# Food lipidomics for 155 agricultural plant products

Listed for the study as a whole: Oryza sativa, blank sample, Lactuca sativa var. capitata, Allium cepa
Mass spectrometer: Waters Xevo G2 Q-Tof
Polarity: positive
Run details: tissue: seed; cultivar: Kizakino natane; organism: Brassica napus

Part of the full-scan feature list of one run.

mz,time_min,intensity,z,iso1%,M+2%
900.8225,12.10,5.2e2,-,-,-
400.3461,12.10,5.0e2,-,-,-
152.0727,12.10,3.8e2,-,-,-
313.2688,12.10,3.3e2,-,-,-
164.9601,12.10,4.3e2,-,-,-
464.3651,12.10,4.2e2,-,-,-
419.2519,12.10,3.6e2,-,-,-
372.3124,12.10,3.6e2,-,-,-
193.1433,12.11,1.0e3,-,-,-
157.1302,12.11,3.6e2,-,-,-
244.1955,12.11,3.4e2,-,-,-
1042.9685,12.11,1.5e3,-,-,-
477.3770,12.11,6.5e2,-,-,-
237.1769,12.11,6.2e2,-,-,-
207.1609,12.11,5.7e2,-,-,-
211.1707,12.11,3.8e2,-,-,-
293.1959,12.11,3.4e2,-,-,-
897.7714,12.12,7.7e2,-,-,-
267.1490,12.12,4.4e2,-,-,-
235.1559,12.12,4.0e2,-,-,-
101.0597,12.12,4.0e2,-,-,-
131.0333,12.12,3.7e2,-,-,-
371.3142,12.13,9.8e2,-,-,-
421.3327,12.13,6.6e2,-,-,-
478.3689,12.13,4.8e2,-,-,-
130.0521,12.13,4.7e2,-,-,-
822.7413,12.13,3.4e2,-,-,-
1042.9823,12.13,1.2e3,-,-,-
902.8367,12.13,7.6e2,-,-,-
433.3087,12.14,7.7e2,-,-,-
234.0555,12.14,5.3e2,-,-,-
851.7781,12.14,3.8e2,-,-,-
823.7469,12.14,3.5e2,-,-,-
449.3443,12.14,8.7e2,-,-,-
195.1231,12.14,8.5e2,-,-,-
796.7328,12.14,6.5e2,-,-,-
1004.9510,12.14,4.5e2,-,-,-
207.1552,12.14,4.3e2,-,-,-
768.7048,12.14,4.2e2,-,-,-
171.1070,12.14,3.4e2,-,-,-
226.1806,12.14,9.7e2,-,-,-
193.1487,12.14,7.0e2,-,-,-
139.0410,12.14,6.1e2,-,-,-
517.2934,12.14,5.3e2,-,-,-
157.1346,12.14,3.7e2,-,-,-
279.1599,12.15,1.5e3,-,-,-
401.2159,12.15,3.8e2,-,-,-
1031.9880,12.15,5.0e2,-,-,-
329.0012,12.15,4.9e2,-,-,-
901.8036,12.15,4.6e2,-,-,-
171.1499,12.16,1.5e3,-,-,-
400.3529,12.16,9.0e2,-,-,-
824.7748,12.16,5.7e2,-,-,-
173.0829,12.16,3.4e2,-,-,-
823.7416,12.16,3.3e2,-,-,-
413.2631,12.16,5.9e2,-,-,-
130.0489,12.16,4.4e2,-,-,-
237.1677,12.16,4.4e2,-,-,-
183.1016,12.16,3.9e2,-,-,-
478.3790,12.16,3.7e2,-,-,-
447.3557,12.17,5.0e2,-,-,-
1004.9321,12.17,4.4e2,-,-,-
450.3589,12.17,4.3e2,-,-,-
199.1648,12.17,4.7e2,-,-,-
169.0853,12.17,4.4e2,-,-,-
1056.9792,12.17,4.2e2,-,-,-
163.1338,12.17,4.1e2,-,-,-
305.2674,12.17,3.8e2,-,-,-
243.0174,12.17,3.7e2,-,-,-
876.7905,12.17,1.8e3,-,-,-
901.7801,12.17,1.4e3,-,-,-
477.3608,12.17,7.9e2,-,-,-
167.0330,12.17,7.6e2,-,-,-
848.7598,12.17,6.5e2,-,-,-
102.0921,12.17,5.9e2,-,-,-
309.2217,12.18,5.6e2,-,-,-
144.9811,12.18,4.9e2,-,-,-
182.1896,12.18,4.5e2,-,-,-
808.7184,12.18,3.7e2,-,-,-
428.3890,12.18,3.5e2,-,-,-
900.8032,12.18,7.9e2,-,-,-
157.1330,12.18,4.4e2,-,-,-
205.0840,12.18,4.4e2,-,-,-
293.1684,12.18,4.2e2,-,-,-
127.1104,12.18,3.8e2,-,-,-
384.3447,12.19,9.0e2,-,-,-
444.3974,12.19,7.1e2,-,-,-
166.9574,12.19,5.3e2,-,-,-
477.3684,12.20,8.4e2,-,-,-
156.1146,12.20,7.0e2,-,-,-
417.2937,12.20,6.8e2,-,-,-
207.1595,12.20,5.8e2,-,-,-
504.3275,12.20,4.9e2,-,-,-
157.0932,12.20,4.5e2,-,-,-
824.7925,12.20,3.5e2,-,-,-
836.7656,12.20,4.2e2,-,-,-
796.7310,12.20,3.6e2,-,-,-
327.0782,12.20,3.3e2,-,-,-
199.1701,12.20,5.6e2,-,-,-
267.1476,12.20,5.5e2,-,-,-
421.3177,12.20,5.0e2,-,-,-
195.1258,12.21,9.5e2,-,-,-
293.1750,12.21,5.3e2,-,-,-
164.9204,12.21,4.4e2,-,-,-
901.8046,12.21,1.3e3,-,-,-
129.0937,12.21,1.1e3,-,-,-
902.8191,12.21,9.2e2,-,-,-
309.2271,12.21,6.6e2,-,-,-
139.0405,12.21,5.6e2,-,-,-
413.2681,12.21,4.9e2,-,-,-
117.0947,12.22,6.0e2,-,-,-
517.2863,12.22,4.8e2,-,-,-
237.1772,12.22,4.8e2,-,-,-
193.1443,12.22,1.2e3,-,-,-
329.0080,12.22,6.0e2,-,-,-
822.7479,12.22,5.6e2,-,-,-
166.9623,12.22,5.1e2,-,-,-
485.4272,12.22,4.4e2,-,-,-
449.3384,12.23,1.1e3,1,39,-
504.3200,12.23,4.8e2,-,-,-
405.2614,12.23,4.7e2,-,-,-
293.1659,12.23,4.6e2,-,-,-
158.1566,12.23,4.2e2,-,-,-
852.7867,12.23,4.0e2,-,-,-
279.1818,12.23,3.7e2,-,-,-
205.0889,12.23,4.2e2,-,-,-
1004.9501,12.23,3.5e2,-,-,-
182.1893,12.23,3.3e2,-,-,-
900.7885,12.24,6.3e2,-,-,-
477.3614,12.24,4.4e2,-,-,-
237.1707,12.24,7.4e2,-,-,-
338.3384,12.24,6.5e2,-,-,-
305.2552,12.24,4.1e2,-,-,-
519.2989,12.24,6.6e2,-,-,-
226.1861,12.24,5.8e2,-,-,-
141.0913,12.24,3.8e2,-,-,-
244.1883,12.24,3.5e2,-,-,-
1030.9736,12.25,7.1e2,-,-,-
766.6798,12.25,4.7e2,-,-,-
518.2847,12.25,4.3e2,-,-,-
877.7837,12.25,4.0e2,-,-,-
401.2154,12.25,3.8e2,-,-,-
293.1855,12.25,3.6e2,-,-,-
195.1210,12.25,8.1e2,-,-,-
130.1597,12.25,3.8e2,-,-,-
164.9588,12.26,4.8e2,-,-,-
780.7171,12.26,3.6e2,-,-,-
1042.9564,12.26,3.5e2,-,-,-
837.7612,12.26,3.3e2,-,-,-
428.3839,12.26,6.4e2,-,-,-
850.7710,12.26,5.8e2,-,-,-
848.7576,12.26,3.5e2,-,-,-
135.1022,12.27,3.8e2,-,-,-
327.0802,12.27,3.7e2,-,-,-
808.7265,12.27,3.6e2,-,-,-
328.2677,12.27,5.5e2,-,-,-
139.0504,12.27,3.4e2,-,-,-
810.7566,12.27,4.1e2,-,-,-
123.9325,12.27,3.8e2,-,-,-
111.0891,12.28,4.1e2,-,-,-
822.7360,12.28,7.6e2,-,-,-
903.8163,12.28,6.5e2,1,54,-
413.2795,12.28,5.9e2,-,-,-
252.1889,12.28,5.6e2,-,-,-
433.3332,12.28,4.7e2,-,-,-
368.2589,12.28,3.5e2,-,-,-
433.3418,12.29,4.9e2,-,-,-
876.8009,12.29,4.3e2,-,-,-
182.1900,12.29,4.0e2,-,-,-
849.7586,12.29,3.8e2,-,-,-
275.1702,12.29,3.5e2,-,-,-
237.1649,12.29,6.9e2,-,-,-
346.2735,12.29,6.8e2,-,-,-
400.3491,12.29,6.3e2,-,-,-
445.4014,12.29,5.5e2,-,-,-
519.2943,12.29,5.3e2,-,-,-
896.7781,12.29,3.9e2,-,-,-
485.4323,12.29,3.4e2,-,-,-
198.1606,12.30,5.2e2,-,-,-
156.1115,12.30,4.8e2,-,-,-
193.1421,12.30,1.0e3,-,-,-
902.8120,12.30,9.5e2,-,-,-
371.3247,12.30,8.6e2,-,-,-
384.3431,12.30,3.5e2,-,-,-
229.1955,12.30,3.4e2,-,-,-
450.3545,12.30,4.8e2,-,-,-
477.3716,12.31,1.0e3,-,-,-
103.1147,12.31,7.3e2,-,-,-
163.1302,12.31,6.0e2,-,-,-
822.7751,12.31,4.8e2,-,-,-
328.2654,12.31,4.7e2,-,-,-
244.1874,12.31,4.0e2,-,-,-
279.1590,12.31,1.3e3,-,-,-
293.2007,12.31,4.0e2,-,-,-
433.3193,12.31,3.8e2,-,-,-
103.1120,12.32,1.7e3,-,-,-
139.0429,12.32,1.0e3,-,-,-
107.0684,12.32,6.4e2,-,-,-
903.8369,12.32,6.2e2,-,-,-
796.7455,12.32,5.8e2,-,-,-
111.0929,12.32,5.0e2,-,-,-
167.0322,12.32,4.3e2,-,-,-
157.1348,12.32,3.9e2,-,-,-
504.3208,12.33,6.2e2,-,-,-
237.1757,12.33,5.6e2,-,-,-
125.9318,12.33,4.9e2,-,-,-
1030.9876,12.33,4.7e2,-,-,-
903.7997,12.33,4.0e2,-,-,-
193.1502,12.33,8.4e2,-,-,-
823.7429,12.33,5.2e2,-,-,-
422.3260,12.33,3.9e2,-,-,-
850.8050,12.33,3.8e2,-,-,-
130.0482,12.33,3.6e2,-,-,-
114.0887,12.34,1.5e3,-,-,-
449.3378,12.34,1.0e3,-,-,-
102.0909,12.34,9.7e2,-,-,-
822.7513,12.34,5.2e2,-,-,-
899.7811,12.34,4.4e2,-,-,-
450.3292,12.34,4.2e2,-,-,-
824.7628,12.34,5.2e2,-,-,-
808.7244,12.34,4.1e2,-,-,-
900.7835,12.35,6.4e2,-,-,-
418.2438,12.35,4.5e2,-,-,-
338.3426,12.35,5.5e2,-,-,-
139.0468,12.35,5.5e2,-,-,-
182.1930,12.35,5.1e2,-,-,-
901.8086,12.35,5.0e2,-,-,-
219.1733,12.35,4.2e2,-,-,-
485.4248,12.35,8.6e2,-,-,-
441.2977,12.35,5.4e2,-,-,-
237.1706,12.35,3.9e2,-,-,-
478.3764,12.35,3.9e2,-,-,-
405.2619,12.35,3.5e2,-,-,-
195.1222,12.36,9.3e2,-,-,-
796.7229,12.36,6.8e2,-,-,-
792.6785,12.36,5.7e2,-,-,-
229.1963,12.36,4.5e2,-,-,-
444.3935,12.36,1.1e3,-,-,-
372.3218,12.36,3.8e2,-,-,-
428.3774,12.37,8.3e2,-,-,-
207.1688,12.37,4.2e2,-,-,-
141.1297,12.37,4.0e2,-,-,-
413.2658,12.37,7.9e2,-,-,-
416.3744,12.37,5.1e2,-,-,-
327.0738,12.37,4.4e2,-,-,-
393.2964,12.37,3.8e2,-,-,-
450.3586,12.37,3.5e2,-,-,-
193.1457,12.38,7.9e2,-,-,-
810.7658,12.38,5.1e2,-,-,-
400.3429,12.38,4.9e2,-,-,-
782.7170,12.38,4.6e2,-,-,-
127.1132,12.38,3.8e2,-,-,-
167.0379,12.38,7.1e2,-,-,-
517.2797,12.38,5.7e2,-,-,-
328.2706,12.38,5.2e2,-,-,-
393.2853,12.38,4.3e2,-,-,-
384.3487,12.38,4.2e2,-,-,-
198.1617,12.38,3.6e2,-,-,-
477.3623,12.39,1.0e3,-,-,-
810.7530,12.39,5.3e2,-,-,-
850.7952,12.39,5.0e2,-,-,-
441.3061,12.39,4.2e2,-,-,-
421.3162,12.39,6.4e2,-,-,-
193.1376,12.39,4.6e2,-,-,-
808.7400,12.39,4.0e2,-,-,-
346.2816,12.39,3.8e2,-,-,-
244.1984,12.39,3.6e2,-,-,-
444.4052,12.39,1.0e3,-,-,-
193.1489,12.39,7.5e2,-,-,-
421.3233,12.39,5.2e2,-,-,-
207.1598,12.39,4.4e2,-,-,-
898.8059,12.39,4.1e2,-,-,-
103.1160,12.40,6.5e2,-,-,-
267.1470,12.40,5.5e2,-,-,-
130.0518,12.40,4.5e2,-,-,-
457.4044,12.40,3.9e2,-,-,-
329.0069,12.40,3.6e2,-,-,-
171.1462,12.40,1.5e3,-,-,-
144.9830,12.40,6.7e2,-,-,-
900.8068,12.40,6.5e2,-,-,-
125.9278,12.40,4.5e2,-,-,-
449.3545,12.41,8.0e2,-,-,-
822.7388,12.41,6.8e2,-,-,-
293.1728,12.41,4.6e2,-,-,-
899.7946,12.41,4.0e2,-,-,-
397.2950,12.41,3.7e2,-,-,-
167.0325,12.41,7.8e2,-,-,-
1072.0331,12.41,5.7e2,-,-,-
111.0952,12.41,5.7e2,-,-,-
433.3230,12.41,4.0e2,-,-,-
171.1319,12.41,3.9e2,-,-,-
164.9573,12.42,5.1e2,-,-,-
848.7681,12.42,4.7e2,-,-,-
809.7550,12.42,4.6e2,-,-,-
226.1776,12.42,5.1e2,-,-,-
405.2619,12.42,4.7e2,-,-,-
157.1350,12.42,3.5e2,-,-,-
199.1706,12.42,7.2e2,-,-,-
418.2409,12.42,6.0e2,-,-,-
433.3306,12.42,5.9e2,-,-,-
850.7837,12.42,4.4e2,-,-,-
328.2574,12.43,8.7e2,-,-,-
237.1746,12.43,6.6e2,-,-,-
450.3523,12.43,6.4e2,-,-,-
794.7219,12.43,5.8e2,-,-,-
226.1826,12.43,4.9e2,-,-,-
768.7008,12.43,4.4e2,-,-,-
823.7506,12.43,4.2e2,-,-,-
198.1578,12.43,3.4e2,-,-,-
876.8020,12.44,4.3e2,-,-,-
449.3446,12.44,8.2e2,-,-,-
400.3554,12.44,4.6e2,-,-,-
346.2764,12.44,4.2e2,-,-,-
519.2940,12.45,5.7e2,-,-,-
413.2653,12.45,5.5e2,-,-,-
207.1556,12.45,4.0e2,-,-,-
156.1382,12.45,3.7e2,-,-,-
903.8030,12.45,3.6e2,-,-,-
199.1642,12.45,3.5e2,-,-,-
898.7790,12.45,3.5e2,-,-,-
309.2219,12.45,7.0e2,-,-,-
824.7802,12.45,6.1e2,-,-,-
123.9317,12.46,4.8e2,-,-,-
422.2870,12.46,3.8e2,-,-,-
142.1224,12.46,3.4e2,-,-,-
449.3383,12.46,9.2e2,-,-,-
1045.9914,12.46,7.1e2,-,-,-
166.9609,12.46,4.6e2,-,-,-
808.7365,12.46,4.2e2,-,-,-
485.4412,12.46,4.0e2,-,-,-
900.8055,12.46,4.0e2,-,-,-
796.7339,12.47,4.4e2,-,-,-
328.2626,12.47,4.3e2,-,-,-
193.1388,12.47,9.9e2,-,-,-
156.1144,12.47,6.1e2,-,-,-
517.2872,12.47,4.6e2,-,-,-
902.7867,12.47,3.9e2,-,-,-
810.7367,12.48,5.3e2,-,-,-
187.1257,12.48,6.5e2,-,-,-
102.0884,12.48,6.5e2,-,-,-
139.0485,12.48,4.8e2,-,-,-
1059.9984,12.48,4.1e2,-,-,-
1020.9881,12.49,9.3e2,-,-,-
309.2262,12.49,7.3e2,-,-,-
400.3523,12.49,4.3e2,-,-,-
329.0029,12.49,4.1e2,-,-,-
142.9369,12.49,4.1e2,-,-,-
822.7380,12.49,3.6e2,-,-,-
519.3014,12.49,5.8e2,-,-,-
433.3452,12.49,5.1e2,-,-,-
139.0404,12.49,4.8e2,-,-,-
328.2745,12.49,4.3e2,-,-,-
226.1781,12.49,4.0e2,-,-,-
229.1997,12.49,3.4e2,-,-,-
393.2871,12.49,9.4e2,-,-,-
485.4287,12.49,5.8e2,-,-,-
898.7854,12.49,5.1e2,-,-,-
902.8141,12.50,8.1e2,1,47,-
441.2973,12.50,5.2e2,-,-,-
478.3674,12.50,5.1e2,-,-,-
171.1302,12.50,3.5e2,-,-,-
252.1869,12.50,3.3e2,-,-,-
195.1196,12.51,7.2e2,-,-,-
416.3704,12.51,5.4e2,-,-,-
848.7729,12.51,5.0e2,-,-,-
101.0608,12.51,3.3e2,-,-,-
1044.9915,12.51,9.0e2,-,-,-
780.7068,12.51,5.7e2,-,-,-
327.0124,12.51,4.5e2,-,-,-
164.9596,12.51,4.1e2,-,-,-
305.2537,12.51,3.8e2,-,-,-
127.1151,12.51,3.3e2,-,-,-
450.3298,12.52,4.3e2,-,-,-
309.2301,12.52,7.3e2,-,-,-
1071.0012,12.52,7.7e2,-,-,-
797.7414,12.52,6.9e2,-,-,-
117.0917,12.52,5.0e2,-,-,-
417.2964,12.52,3.3e2,-,-,-
228.1955,12.53,1.7e3,-,-,-
193.1448,12.53,8.0e2,-,-,-
796.7484,12.53,7.1e2,-,-,-
171.1323,12.53,3.9e2,-,-,-
158.1545,12.53,3.7e2,-,-,-
279.1561,12.53,9.5e2,-,-,-
199.1646,12.53,3.6e2,-,-,-
195.1227,12.54,1.1e3,-,-,-
157.0920,12.54,4.8e2,-,-,-
810.7604,12.54,3.8e2,-,-,-
876.7857,12.54,3.3e2,-,-,-
834.7613,12.54,3.3e2,-,-,-
449.3361,12.54,1.1e3,-,-,-
166.9559,12.54,9.0e2,-,-,-
902.8186,12.54,8.6e2,-,-,-
824.7610,12.54,4.9e2,-,-,-
167.0343,12.54,4.6e2,-,-,-
198.1604,12.54,4.6e2,-,-,-
848.7507,12.54,3.3e2,-,-,-
156.1172,12.54,3.3e2,-,-,-
209.0835,12.55,5.3e2,-,-,-
450.3499,12.55,5.0e2,-,-,-
